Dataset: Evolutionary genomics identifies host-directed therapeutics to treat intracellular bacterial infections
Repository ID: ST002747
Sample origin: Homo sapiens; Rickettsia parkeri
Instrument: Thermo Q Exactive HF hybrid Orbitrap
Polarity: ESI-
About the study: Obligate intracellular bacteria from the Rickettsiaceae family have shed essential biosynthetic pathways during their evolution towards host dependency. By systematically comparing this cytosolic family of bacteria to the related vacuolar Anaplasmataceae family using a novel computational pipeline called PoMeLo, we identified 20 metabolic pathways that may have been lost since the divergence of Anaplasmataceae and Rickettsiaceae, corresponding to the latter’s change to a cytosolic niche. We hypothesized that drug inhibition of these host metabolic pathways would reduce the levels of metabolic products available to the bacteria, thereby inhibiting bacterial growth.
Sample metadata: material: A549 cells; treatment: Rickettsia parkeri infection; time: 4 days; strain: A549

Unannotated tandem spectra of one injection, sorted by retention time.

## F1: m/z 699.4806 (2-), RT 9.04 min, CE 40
peaks = [(102.1046, 29), (152.9947, 227), (153.0523, 30), (168.2922, 29), (253.2172, 802), (254.2210, 220), (281.2484, 999), (281.2834, 57), (282.2521, 255), (301.7859, 42), (389.2107, 163), (390.2159, 54), (417.2416, 91), (1117.7231, 42), (1118.7288, 37)]

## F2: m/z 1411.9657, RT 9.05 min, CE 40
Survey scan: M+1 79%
peaks = [(152.9948, 626), (227.2013, 51), (253.2171, 538), (253.2447, 40), (265.2172, 51), (267.2333, 382), (279.2332, 386), (281.2490, 433), (293.2483, 32), (301.8041, 41), (389.2084, 78), (403.2270, 61), (407.2241, 34), (415.2269, 69), (417.2416, 55), (657.4513, 67), (669.4519, 115), (671.4688, 116), (683.4640, 127), (685.4796, 118), (697.4817, 105), (1411.9609, 999)]

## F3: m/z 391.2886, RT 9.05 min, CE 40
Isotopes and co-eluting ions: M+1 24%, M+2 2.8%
peaks = [(59.0125, 999), (140.0977, 10), (146.0876, 11), (198.0546, 12), (301.7754, 77), (301.8180, 28), (331.2705, 24), (357.1231, 10)]

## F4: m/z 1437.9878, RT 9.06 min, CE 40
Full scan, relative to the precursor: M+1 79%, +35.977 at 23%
peaks = [(101.9504, 60), (152.9947, 933), (181.8459, 57), (253.1899, 91), (253.2173, 999), (267.2333, 430), (279.2326, 467), (281.2491, 757), (293.2491, 72), (301.7911, 110), (305.2491, 204), (389.2091, 94), (415.2272, 126), (417.2396, 72), (657.4486, 74), (671.4661, 125), (683.4672, 129), (685.4803, 112), (695.4680, 146), (697.4808, 108), (709.4856, 111), (723.5016, 90)]

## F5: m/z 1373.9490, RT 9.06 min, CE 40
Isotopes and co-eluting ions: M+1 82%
peaks = [(96.9683, 52), (152.9946, 473), (227.2011, 353), (253.2170, 523), (255.2327, 75), (281.2483, 465), (363.1937, 70), (381.2043, 22), (389.2097, 116), (407.2211, 31), (417.2410, 72), (617.4194, 54), (643.4340, 27), (645.4504, 281), (671.4661, 263), (673.4770, 25), (699.4958, 54), (701.4766, 21), (727.4905, 27), (781.4416, 26), (807.4566, 27), (1373.9463, 999)]

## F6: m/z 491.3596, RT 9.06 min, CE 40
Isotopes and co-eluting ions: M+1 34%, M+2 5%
peaks = [(67.8983, 525), (86.0264, 553), (130.9787, 571), (301.8004, 999), (317.2428, 625)]

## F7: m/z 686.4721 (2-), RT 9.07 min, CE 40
peaks = [(107.4604, 58), (126.1566, 47), (128.2389, 52), (152.9947, 269), (159.7496, 61), (171.2792, 55), (207.9352, 53), (218.9523, 54), (227.2014, 499), (228.2052, 107), (253.2171, 620), (254.2225, 140), (255.2335, 124), (281.2484, 999), (282.2531, 228), (301.7892, 121), (389.2108, 76), (417.2424, 84), (574.3245, 66), (1180.9177, 63)]

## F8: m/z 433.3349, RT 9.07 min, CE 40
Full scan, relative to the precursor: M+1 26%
peaks = [(53.9729, 119), (59.0124, 999), (193.2119, 128), (250.9348, 131), (301.7873, 214)]

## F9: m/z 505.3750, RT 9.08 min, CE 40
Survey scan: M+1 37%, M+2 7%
peaks = [(57.9038, 15), (59.0125, 999), (145.1799, 14), (201.1967, 14), (295.2446, 21), (301.7890, 28), (331.2690, 22), (445.3565, 88)]

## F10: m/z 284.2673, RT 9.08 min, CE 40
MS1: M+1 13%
peaks = [(62.8723, 52), (108.8388, 48), (114.4816, 52), (121.3003, 51), (128.7036, 63), (281.4607, 48), (284.2674, 999)]

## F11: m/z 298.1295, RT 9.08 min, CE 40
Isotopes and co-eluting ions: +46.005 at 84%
peaks = [(60.9738, 355), (164.0159, 67), (166.0324, 194), (182.0275, 57), (184.0423, 999), (298.1267, 105)]

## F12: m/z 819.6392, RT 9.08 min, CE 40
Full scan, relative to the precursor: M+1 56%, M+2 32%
peaks = [(72.8930, 132), (301.7780, 239), (627.5223, 999), (759.6171, 434)]

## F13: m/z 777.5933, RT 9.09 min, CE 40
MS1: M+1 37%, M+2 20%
peaks = [(65.0380, 207), (301.7932, 310), (400.4830, 241), (535.7086, 255), (627.5223, 999), (717.5748, 484)]

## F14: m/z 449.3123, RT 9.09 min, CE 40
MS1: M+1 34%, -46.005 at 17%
peaks = [(118.0704, 99), (258.2859, 106), (264.8224, 106), (301.7946, 999)]

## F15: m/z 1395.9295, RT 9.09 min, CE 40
peaks = [(152.9953, 194), (155.1028, 32), (155.1144, 20), (227.2016, 236), (253.2169, 332), (254.9443, 53), (255.2332, 44), (281.2484, 330), (301.7907, 41), (396.1948, 21), (453.2897, 27), (829.4438, 33), (967.6238, 25), (1395.9296, 999)]

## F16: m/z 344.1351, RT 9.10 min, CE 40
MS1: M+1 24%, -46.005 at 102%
peaks = [(58.7050, 829), (59.4930, 782), (66.2323, 666), (87.1466, 739), (182.7434, 774), (301.7840, 999)]

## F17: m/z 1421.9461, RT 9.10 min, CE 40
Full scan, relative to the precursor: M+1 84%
peaks = [(134.9846, 20), (152.9947, 235), (157.9910, 34), (158.0077, 16), (214.9514, 19), (253.2172, 628), (254.9442, 46), (279.2346, 7), (281.2487, 412), (301.7984, 35), (310.9698, 15), (389.2099, 25), (417.2420, 9), (565.1925, 11), (801.4051, 9), (829.4429, 86), (1117.6996, 7), (1139.6998, 7), (1157.6825, 8), (1421.9457, 999)]

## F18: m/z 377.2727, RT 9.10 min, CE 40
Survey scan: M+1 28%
peaks = [(54.6730, 181), (54.7349, 188), (54.8312, 196), (64.3326, 178), (64.5663, 204), (90.6761, 198), (121.3060, 221), (301.7812, 999), (348.7207, 217)]

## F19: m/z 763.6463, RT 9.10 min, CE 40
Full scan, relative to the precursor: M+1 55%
peaks = [(59.0125, 999), (261.7643, 61), (627.5250, 114), (717.5709, 94)]

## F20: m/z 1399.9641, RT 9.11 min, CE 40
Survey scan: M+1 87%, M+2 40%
peaks = [(96.9682, 42), (134.9841, 10), (150.9787, 9), (152.9947, 433), (227.2012, 11), (253.2170, 815), (279.2331, 15), (281.2484, 513), (349.9720, 9), (389.2097, 167), (407.2201, 51), (417.2408, 81), (435.2518, 19), (643.4352, 61), (645.4537, 9), (671.4663, 579), (697.4788, 11), (699.4963, 64), (727.4927, 47), (779.4249, 9), (807.4611, 49), (1399.9633, 999)]

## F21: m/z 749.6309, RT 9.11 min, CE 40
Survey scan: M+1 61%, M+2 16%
peaks = [(54.4328, 442), (56.5954, 448), (80.8355, 549), (82.3562, 435), (82.7773, 420), (96.5953, 449), (106.6586, 587), (219.4849, 449), (301.7811, 999), (536.3190, 591)]

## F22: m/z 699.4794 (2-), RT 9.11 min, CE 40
peaks = [(96.9686, 20), (152.9947, 189), (227.2010, 20), (253.1861, 19), (253.2171, 853), (254.2205, 56), (279.2322, 16), (281.2485, 999), (282.2514, 72), (301.7796, 19), (389.2093, 158), (417.2415, 114), (567.3573, 25), (567.8563, 14), (581.3721, 17), (699.4762, 42), (727.4913, 23), (881.4896, 14), (1117.7040, 55), (1118.7108, 23), (1145.7406, 19)]

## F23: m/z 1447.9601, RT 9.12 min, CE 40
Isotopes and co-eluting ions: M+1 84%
peaks = [(107.0574, 13), (152.9946, 207), (160.8826, 25), (160.8972, 32), (253.2170, 293), (254.9433, 36), (279.2327, 278), (281.2481, 336), (301.7681, 31), (301.8089, 32), (310.9715, 32), (564.3487, 17), (631.1794, 17), (829.4402, 32), (855.4563, 39), (1407.0676, 18), (1447.9606, 999)]

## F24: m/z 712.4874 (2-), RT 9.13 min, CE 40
peaks = [(99.7188, 29), (111.4606, 28), (138.5009, 31), (152.9950, 184), (253.2172, 462), (279.2332, 401), (281.2487, 999), (281.2833, 57), (282.2522, 60), (301.8015, 55), (371.5343, 33), (389.2101, 92), (415.2252, 94), (417.2407, 134), (431.6000, 36), (580.3634, 44), (620.4096, 36), (712.4814, 62), (1143.7222, 89), (1417.8719, 39)]

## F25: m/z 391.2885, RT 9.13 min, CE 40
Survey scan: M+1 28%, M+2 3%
peaks = [(59.0125, 999), (268.7180, 12), (301.7652, 38), (301.8097, 69), (331.2650, 21)]

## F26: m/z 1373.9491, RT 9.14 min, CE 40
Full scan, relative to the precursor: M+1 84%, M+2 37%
peaks = [(96.9683, 51), (152.9948, 531), (227.2013, 384), (253.2172, 577), (255.2328, 129), (281.2486, 552), (363.1949, 74), (389.2100, 106), (391.2247, 30), (407.2201, 29), (417.2403, 74), (617.4202, 55), (643.4375, 44), (645.4507, 248), (671.4664, 237), (673.4837, 40), (699.4961, 52), (701.4797, 19), (727.4937, 24), (781.4461, 24), (807.4553, 20), (1373.9465, 999)]

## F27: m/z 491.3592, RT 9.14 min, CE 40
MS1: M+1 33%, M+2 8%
peaks = [(112.0582, 220), (140.8858, 257), (203.8636, 248), (301.8021, 999)]

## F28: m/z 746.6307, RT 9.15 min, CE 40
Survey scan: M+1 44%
peaks = [(77.8753, 968), (110.0793, 779), (231.1939, 827), (257.7999, 912), (301.7770, 999), (301.8113, 941), (367.6814, 944)]

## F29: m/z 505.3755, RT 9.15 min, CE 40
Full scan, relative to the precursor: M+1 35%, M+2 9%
peaks = [(59.0125, 999), (166.7917, 15), (301.7770, 20), (303.0831, 14), (331.2653, 17), (445.3546, 65)]

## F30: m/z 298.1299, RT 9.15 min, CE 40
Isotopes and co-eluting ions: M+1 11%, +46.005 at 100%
peaks = [(60.9103, 48), (60.9738, 451), (60.9769, 64), (65.9829, 57), (166.0318, 177), (182.0264, 60), (184.0425, 999)]

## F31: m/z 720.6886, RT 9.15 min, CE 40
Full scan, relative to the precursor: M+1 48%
peaks = [(59.0125, 999), (239.7783, 73), (294.0821, 68), (301.7989, 511)]

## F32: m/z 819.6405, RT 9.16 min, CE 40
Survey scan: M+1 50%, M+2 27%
peaks = [(67.9419, 106), (107.8499, 112), (301.7692, 249), (301.8107, 292), (406.7275, 121), (471.3947, 123), (627.5213, 999), (730.9544, 138), (759.6164, 450)]

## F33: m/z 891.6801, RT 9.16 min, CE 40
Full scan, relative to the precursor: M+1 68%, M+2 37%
peaks = [(273.8793, 356), (301.7966, 506), (684.3475, 438), (699.5606, 795), (741.6031, 999), (831.6499, 717), (852.6501, 374)]

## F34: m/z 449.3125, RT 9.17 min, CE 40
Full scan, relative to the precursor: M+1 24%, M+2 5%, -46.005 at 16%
peaks = [(51.8304, 282), (53.2145, 299), (56.9632, 328), (58.1381, 324), (84.5680, 325), (163.7985, 305), (252.6253, 392), (301.7780, 999)]

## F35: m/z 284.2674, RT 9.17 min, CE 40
peaks = [(74.2412, 52), (78.4556, 46), (78.7677, 43), (78.8323, 43), (92.6692, 69), (163.7644, 50), (168.4500, 56), (284.2671, 999)]

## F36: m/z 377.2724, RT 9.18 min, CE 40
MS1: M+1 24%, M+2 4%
peaks = [(102.1156, 228), (111.0768, 308), (165.8601, 234), (301.7872, 999)]

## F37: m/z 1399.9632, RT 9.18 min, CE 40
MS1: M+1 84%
peaks = [(96.9683, 67), (134.9839, 20), (150.9790, 13), (152.9947, 608), (227.2014, 45), (253.2169, 999), (253.2389, 21), (255.2329, 24), (279.2327, 52), (281.2482, 757), (389.2099, 151), (407.2200, 49), (417.2405, 85), (435.2527, 21), (643.4352, 74), (645.4460, 22), (671.4659, 473), (697.4808, 26), (699.4962, 78), (727.4943, 40), (807.4540, 42), (1399.9626, 983)]

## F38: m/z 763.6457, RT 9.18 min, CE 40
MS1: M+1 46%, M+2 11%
peaks = [(59.0125, 999), (75.9146, 58), (301.7787, 272), (323.8602, 66), (627.5236, 100)]

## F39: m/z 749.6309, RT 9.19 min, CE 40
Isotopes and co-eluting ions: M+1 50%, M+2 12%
peaks = [(111.1344, 579), (301.7919, 999), (692.0466, 634), (730.4074, 879)]

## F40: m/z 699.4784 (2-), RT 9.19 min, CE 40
peaks = [(99.8258, 33), (107.4160, 30), (140.0777, 38), (152.9948, 229), (154.7518, 29), (173.1083, 28), (253.2173, 792), (254.2218, 42), (255.2328, 35), (279.2334, 48), (281.2484, 999), (282.2534, 54), (301.7921, 53), (330.9306, 31), (389.2083, 143), (417.2416, 116), (540.0233, 34), (699.4759, 64), (727.5013, 41), (1117.7129, 59)]

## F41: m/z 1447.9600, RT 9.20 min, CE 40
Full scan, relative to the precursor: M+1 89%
peaks = [(134.9841, 17), (152.9945, 220), (160.8812, 33), (160.8980, 17), (214.9510, 19), (253.1868, 9), (253.2169, 309), (254.9433, 40), (279.2323, 242), (281.2482, 353), (301.7831, 18), (307.2633, 9), (310.9698, 19), (361.9723, 9), (389.2094, 9), (415.2275, 11), (417.2411, 13), (827.4225, 10), (829.4429, 37), (855.4549, 41), (857.4705, 10), (1447.9600, 999)]

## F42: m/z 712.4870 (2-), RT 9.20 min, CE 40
peaks = [(102.3976, 16), (144.3912, 22), (152.9944, 184), (157.4608, 18), (197.6303, 18), (253.2169, 465), (254.2221, 28), (279.2326, 396), (281.2484, 999), (282.2521, 84), (282.9788, 19), (301.7989, 42), (389.2083, 75), (415.2249, 87), (417.2407, 84), (580.3627, 41), (712.4866, 42), (1143.7235, 56)]

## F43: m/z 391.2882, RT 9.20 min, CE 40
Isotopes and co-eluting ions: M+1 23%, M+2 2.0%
peaks = [(59.0125, 999), (211.0133, 11), (301.7790, 78), (304.8799, 11), (331.2676, 14)]

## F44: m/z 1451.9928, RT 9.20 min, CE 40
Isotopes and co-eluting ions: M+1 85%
peaks = [(134.9838, 24), (152.9947, 664), (253.2169, 248), (279.2326, 732), (281.2481, 683), (282.2517, 25), (305.2483, 122), (307.2633, 31), (389.2079, 44), (415.2245, 110), (417.2411, 75), (433.2363, 44), (441.2391, 21), (671.4651, 102), (695.4631, 46), (697.3430, 16), (697.4811, 353), (699.4980, 49), (723.4988, 106), (753.5093, 40), (833.4667, 43), (1451.9921, 999)]

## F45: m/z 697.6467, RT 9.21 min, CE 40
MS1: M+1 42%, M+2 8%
peaks = [(59.0124, 123), (60.0162, 33), (61.9870, 999), (291.3535, 39), (301.7845, 66), (350.1783, 35), (571.5170, 40)]

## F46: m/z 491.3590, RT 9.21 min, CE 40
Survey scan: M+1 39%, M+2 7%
peaks = [(86.0228, 307), (90.0362, 257), (119.1351, 268), (146.0457, 274), (175.9863, 276), (177.9578, 270), (239.2502, 268), (301.7744, 999), (301.8166, 698)]

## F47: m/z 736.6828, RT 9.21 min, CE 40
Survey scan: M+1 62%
peaks = [(59.0125, 892), (107.9359, 88), (153.8430, 77), (163.1747, 80), (258.8802, 84), (301.7740, 435), (301.8172, 202), (377.3824, 76), (392.3865, 102), (420.4214, 383), (549.5555, 88), (676.6605, 999)]

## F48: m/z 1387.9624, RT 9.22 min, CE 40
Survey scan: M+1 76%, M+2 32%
peaks = [(96.9684, 92), (152.9946, 694), (163.0135, 48), (188.0348, 53), (193.0106, 47), (196.9747, 47), (227.2013, 199), (241.2168, 210), (253.2171, 681), (267.2329, 176), (269.2479, 165), (281.2484, 645), (301.8051, 76), (445.8875, 49), (474.4318, 46), (645.4501, 67), (659.4656, 178), (671.4664, 233), (685.4815, 63), (699.5052, 63), (1387.9641, 999)]

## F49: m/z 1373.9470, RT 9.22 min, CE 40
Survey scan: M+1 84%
peaks = [(96.9684, 80), (127.1175, 39), (141.9312, 39), (152.9950, 518), (188.1752, 34), (204.8852, 35), (227.2003, 263), (253.2167, 596), (255.2327, 166), (281.2482, 506), (301.8069, 108), (337.7748, 46), (372.3432, 39), (389.2103, 93), (417.2385, 59), (645.4534, 162), (671.4734, 198), (673.4836, 60), (699.4946, 57), (1156.9791, 41), (1275.0264, 51), (1373.9426, 999)]

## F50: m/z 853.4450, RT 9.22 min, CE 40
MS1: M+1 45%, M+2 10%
peaks = [(61.9870, 999), (213.2381, 37), (347.1244, 42), (822.5005, 46)]

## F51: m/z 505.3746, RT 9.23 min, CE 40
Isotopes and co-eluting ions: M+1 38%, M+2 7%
peaks = [(59.0125, 999), (77.0711, 23), (90.1187, 18), (301.7917, 201), (445.3530, 71)]

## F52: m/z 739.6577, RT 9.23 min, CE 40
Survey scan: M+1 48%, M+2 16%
peaks = [(61.9870, 999), (108.9299, 20), (148.8548, 17), (188.8584, 17), (301.7885, 175), (314.3637, 21), (571.8657, 19)]

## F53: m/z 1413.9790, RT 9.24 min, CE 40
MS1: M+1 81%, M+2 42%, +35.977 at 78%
peaks = [(152.9947, 619), (157.1079, 28), (157.1203, 29), (253.2170, 744), (267.2328, 454), (281.2482, 556), (295.2653, 49), (301.8005, 36), (389.2093, 149), (403.2260, 92), (407.2200, 50), (417.2407, 73), (435.2566, 32), (657.4466, 34), (671.4658, 318), (685.4825, 390), (699.5040, 37), (727.4949, 37), (741.5074, 36), (807.4568, 60), (821.4831, 41), (1413.9795, 999)]

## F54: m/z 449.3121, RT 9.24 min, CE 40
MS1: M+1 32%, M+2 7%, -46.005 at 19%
peaks = [(55.9094, 253), (140.1771, 231), (147.8287, 238), (301.8001, 999), (401.4541, 252)]

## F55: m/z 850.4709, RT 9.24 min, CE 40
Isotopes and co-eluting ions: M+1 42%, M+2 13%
peaks = [(59.0125, 999), (156.1410, 64), (301.7941, 103), (478.9114, 86)]

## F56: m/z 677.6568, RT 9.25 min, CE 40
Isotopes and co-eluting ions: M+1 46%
peaks = [(59.0127, 611), (151.8366, 401), (294.1880, 419), (301.7813, 720), (421.4262, 999), (494.5839, 504), (549.2927, 434), (563.8697, 490)]

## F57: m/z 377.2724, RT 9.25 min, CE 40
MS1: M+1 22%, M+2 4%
peaks = [(59.2348, 206), (59.3820, 245), (73.9636, 222), (127.3270, 250), (135.3692, 303), (237.0569, 219), (301.8008, 999)]

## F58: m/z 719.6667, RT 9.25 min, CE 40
peaks = [(53.0338, 318), (67.0429, 394), (88.8810, 327), (117.1550, 432), (138.0297, 410), (255.8487, 361), (301.7917, 599), (329.9371, 365), (496.1963, 412), (676.6572, 999)]

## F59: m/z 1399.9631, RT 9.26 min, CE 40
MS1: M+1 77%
peaks = [(96.9684, 72), (150.9794, 18), (152.9948, 652), (227.2012, 74), (253.2171, 999), (253.2478, 28), (255.2322, 62), (279.2329, 111), (281.2485, 736), (389.2099, 182), (407.2190, 39), (417.2397, 75), (435.2513, 19), (643.4342, 72), (645.4532, 34), (669.4504, 20), (671.4662, 478), (697.4793, 34), (699.4982, 90), (727.4919, 38), (807.4612, 54), (1399.9619, 983)]

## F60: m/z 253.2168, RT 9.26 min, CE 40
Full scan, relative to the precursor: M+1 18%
peaks = [(79.9845, 11), (253.2169, 999)]

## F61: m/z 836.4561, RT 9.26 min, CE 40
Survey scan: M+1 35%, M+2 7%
peaks = [(72.5618, 323), (86.6372, 268), (115.9199, 999), (221.3789, 271), (301.8040, 336), (333.4631, 284), (467.1368, 320)]

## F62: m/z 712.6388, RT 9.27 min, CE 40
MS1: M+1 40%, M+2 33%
peaks = [(152.9947, 183), (193.1828, 124), (253.2183, 432), (279.2329, 251), (281.2475, 999), (301.7804, 880), (351.8931, 109), (572.9277, 135)]

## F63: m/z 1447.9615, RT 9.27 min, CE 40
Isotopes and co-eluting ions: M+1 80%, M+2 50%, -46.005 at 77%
peaks = [(100.0636, 11), (134.9842, 22), (152.9944, 241), (160.8817, 32), (214.9511, 14), (253.1906, 11), (253.2167, 268), (254.9437, 40), (279.2322, 202), (281.2482, 375), (301.7876, 22), (307.2639, 13), (320.7571, 14), (417.2408, 21), (568.6646, 12), (829.4449, 27), (855.4592, 29), (1447.9614, 999)]
